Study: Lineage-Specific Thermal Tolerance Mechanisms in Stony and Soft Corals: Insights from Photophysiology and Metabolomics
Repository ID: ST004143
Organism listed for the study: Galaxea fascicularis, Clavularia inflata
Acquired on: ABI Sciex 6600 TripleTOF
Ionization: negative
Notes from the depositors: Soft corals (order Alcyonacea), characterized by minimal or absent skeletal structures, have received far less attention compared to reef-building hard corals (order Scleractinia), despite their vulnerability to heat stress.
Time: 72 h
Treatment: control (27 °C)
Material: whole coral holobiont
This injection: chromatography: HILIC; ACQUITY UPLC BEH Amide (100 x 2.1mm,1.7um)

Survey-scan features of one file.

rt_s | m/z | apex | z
142 | 898.629 | 3.1e6 | 1
142 | 669.498 | 3.1e6 | 1
142 | 709.518 | 3.0e6 | -
142 | 864.624 | 2.6e6 | 1
142 | 830.583 | 2.4e6 | 1
142 | 94.960 | 1.8e6 | -
142 | 86.733 | 1.4e6 | -
142 | 504.381 | 1.1e6 | -
142 | 494.362 | 9.6e5 | -
142 | 721.518 | 9.3e5 | -
142 | 107.044 | 9.2e5 | -
142 | 95.071 | 9.1e5 | -
143 | 766.576 | 1.3e7 | 1
143 | 87.020 | 1.1e7 | -
143 | 823.597 | 1.1e7 | 1
143 | 736.533 | 9.7e6 | 1
143 | 303.233 | 3.9e6 | 1
143 | 682.494 | 3.6e6 | -
143 | 748.529 | 2.6e6 | 1
143 | 122.036 | 2.4e6 | -
143 | 83.395 | 2.2e6 | -
143 | 669.445 | 1.7e6 | -
143 | 939.607 | 1.3e6 | 1
143 | 437.339 | 1.2e6 | -
143 | 173.036 | 1.1e6 | -
143 | 707.502 | 1.1e6 | -
143 | 83.506 | 1.1e6 | -
143 | 152.047 | 9.1e5 | -
143 | 156.057 | 8.4e5 | -
143 | 829.575 | 8.2e5 | -
143 | 826.598 | 1.2e7 | 1
143 | 809.583 | 7.8e6 | 1
143 | 842.596 | 5.6e6 | 1
143 | 556.216 | 5.6e6 | 1
143 | 722.517 | 2.0e6 | 1
143 | 845.594 | 1.6e6 | -
143 | 806.607 | 1.3e6 | 1
143 | 249.078 | 1.3e6 | -
143 | 708.508 | 1.2e6 | -
143 | 94.030 | 1.1e6 | -
143 | 73.041 | 1.1e6 | -
143 | 793.594 | 1.0e6 | -
143 | 194.047 | 8.8e5 | -
143 | 112.004 | 8.8e5 | -
143 | 850.610 | 8.3e5 | -
143 | 185.093 | 7.2e5 | -
143 | 156.031 | 7.0e5 | -
143 | 211.098 | 7.0e5 | -
143 | 364.079 | 6.2e5 | -
144 | 784.574 | 7.8e6 | 1
144 | 739.515 | 3.6e6 | 1
144 | 478.365 | 2.7e6 | -
144 | 451.355 | 1.7e6 | -
144 | 327.233 | 1.6e6 | -
144 | 497.167 | 1.5e6 | -
144 | 169.098 | 1.4e6 | -
144 | 902.612 | 1.3e6 | -
144 | 813.582 | 1.2e6 | -
144 | 868.601 | 1.0e6 | -
144 | 621.389 | 9.8e5 | -
144 | 81.046 | 7.2e5 | -
144 | 221.057 | 6.6e5 | -
145 | 439.354 | 1.1e7 | 1
145 | 142.087 | 3.5e6 | -
145 | 227.997 | 2.2e6 | -
145 | 969.522 | 1.9e6 | 1
145 | 270.110 | 1.9e6 | -
145 | 243.099 | 1.9e6 | -
145 | 869.604 | 1.8e6 | -
145 | 84.028 | 1.3e6 | -
145 | 74.025 | 1.2e6 | -
145 | 885.601 | 9.9e5 | -
145 | 149.036 | 9.3e5 | -
145 | 96.057 | 9.1e5 | -
145 | 121.052 | 7.9e5 | -
145 | 158.036 | 7.8e5 | -
145 | 185.046 | 6.8e5 | -
145 | 463.283 | 4.4e6 | 1
145 | 808.586 | 3.4e6 | -
145 | 780.522 | 3.2e6 | 1
145 | 667.410 | 2.0e6 | -
145 | 738.543 | 2.0e6 | -
145 | 469.294 | 1.8e6 | -
145 | 794.569 | 1.5e6 | 1
145 | 491.315 | 8.6e5 | -
145 | 686.477 | 8.4e5 | -
145 | 855.586 | 8.4e5 | -
145 | 239.140 | 8.1e5 | -
145 | 426.050 | 6.6e5 | -
146 | 241.072 | 3.1e6 | 1
146 | 764.524 | 2.8e6 | 1
146 | 104.025 | 1.4e6 | -
146 | 641.413 | 1.4e6 | -
146 | 555.229 | 1.3e6 | -
146 | 114.936 | 8.6e5 | -
146 | 577.268 | 8.3e5 | -
146 | 218.031 | 6.6e5 | -
147 | 180.030 | 8.7e6 | -
147 | 481.293 | 2.8e6 | -
147 | 115.051 | 2.8e6 | -
147 | 486.250 | 1.2e6 | -
147 | 555.240 | 9.9e5 | -
147 | 409.307 | 9.0e5 | -
147 | 275.006 | 8.4e5 | -
147 | 246.062 | 8.0e5 | -
147 | 183.067 | 7.8e5 | -
147 | 164.047 | 6.7e5 | -
147 | 91.030 | 1.4e7 | -
147 | 82.041 | 4.7e6 | -
147 | 541.266 | 2.2e6 | -
147 | 555.341 | 1.3e6 | -
147 | 85.008 | 1.1e6 | -
147 | 989.549 | 1.0e6 | 1
147 | 378.094 | 9.2e5 | -
147 | 148.040 | 8.7e5 | -
147 | 536.308 | 7.5e5 | -
147 | 191.046 | 7.2e5 | -
147 | 165.990 | 7.1e5 | -
147 | 117.046 | 7.0e5 | -
147 | 968.518 | 6.8e5 | -
148 | 438.334 | 1.3e7 | 1
148 | 411.323 | 7.6e6 | 1
148 | 489.347 | 7.4e6 | 1
148 | 870.623 | 5.9e6 | 1
148 | 462.335 | 5.6e6 | -
148 | 853.609 | 3.3e6 | -
148 | 491.223 | 2.2e6 | -
148 | 725.512 | 1.5e6 | -
148 | 637.289 | 1.3e6 | -
148 | 555.330 | 9.1e5 | -
149 | 766.539 | 1.1e7 | 1
149 | 431.167 | 1.1e7 | -
149 | 796.587 | 4.2e6 | 1
149 | 856.602 | 2.7e6 | -
149 | 126.905 | 1.9e6 | -
149 | 991.570 | 1.6e6 | -
149 | 97.041 | 1.4e6 | -
149 | 142.041 | 1.2e6 | -
149 | 482.297 | 8.6e5 | -
149 | 937.586 | 7.9e5 | -
149 | 289.181 | 7.8e5 | -
149 | 97.004 | 7.1e5 | -
149 | 76.970 | 6.8e5 | -
149 | 183.042 | 6.4e5 | -
149 | 275.202 | 5.6e6 | -
149 | 301.217 | 4.4e6 | 1
149 | 360.039 | 2.5e6 | -
149 | 796.513 | 2.4e6 | 1
149 | 496.158 | 1.6e6 | -
149 | 495.310 | 1.5e6 | -
149 | 542.200 | 1.4e6 | -
149 | 448.320 | 1.1e6 | -
149 | 953.528 | 1.0e6 | -
149 | 353.099 | 9.0e5 | -
149 | 811.569 | 6.6e5 | -
149 | 181.062 | 6.5e5 | -
150 | 934.560 | 2.1e6 | 1
150 | 559.474 | 2.1e6 | 1
150 | 86.025 | 1.7e6 | -
150 | 587.505 | 1.2e6 | -
150 | 585.489 | 1.1e6 | -
150 | 279.233 | 7.8e5 | -
150 | 223.073 | 6.8e5 | -
151 | 141.017 | 4.0e6 | -
151 | 812.582 | 3.4e6 | 1
151 | 449.231 | 2.1e6 | -
151 | 787.513 | 1.3e6 | -
151 | 139.051 | 1.0e6 | -
151 | 256.236 | 9.3e5 | -
151 | 796.551 | 8.9e5 | -
151 | 182.046 | 8.2e5 | -
151 | 154.948 | 7.9e5 | -
151 | 135.020 | 7.6e6 | 1
151 | 99.009 | 5.2e6 | -
151 | 886.619 | 3.3e6 | 1
151 | 869.603 | 3.0e6 | -
151 | 432.171 | 2.3e6 | -
151 | 277.217 | 1.2e6 | -
151 | 193.087 | 1.2e6 | -
151 | 172.958 | 1.1e6 | -
151 | 741.508 | 1.0e6 | -
151 | 183.016 | 9.5e5 | -
151 | 539.250 | 7.5e5 | -
151 | 114.936 | 6.9e5 | -
152 | 782.535 | 1.0e7 | 1
152 | 79.030 | 9.5e6 | -
152 | 607.184 | 3.8e6 | 1
152 | 725.211 | 3.0e6 | 1
152 | 480.310 | 2.8e6 | -
152 | 342.034 | 2.8e6 | -
152 | 95.025 | 2.5e6 | -
152 | 246.008 | 1.4e6 | -
152 | 276.205 | 1.3e6 | -
152 | 865.510 | 1.3e6 | 1
152 | 810.564 | 1.2e6 | -
152 | 547.474 | 1.2e6 | -
152 | 186.008 | 1.1e6 | -
152 | 571.474 | 9.7e5 | -
152 | 915.560 | 9.5e5 | -
152 | 115.030 | 9.4e5 | -
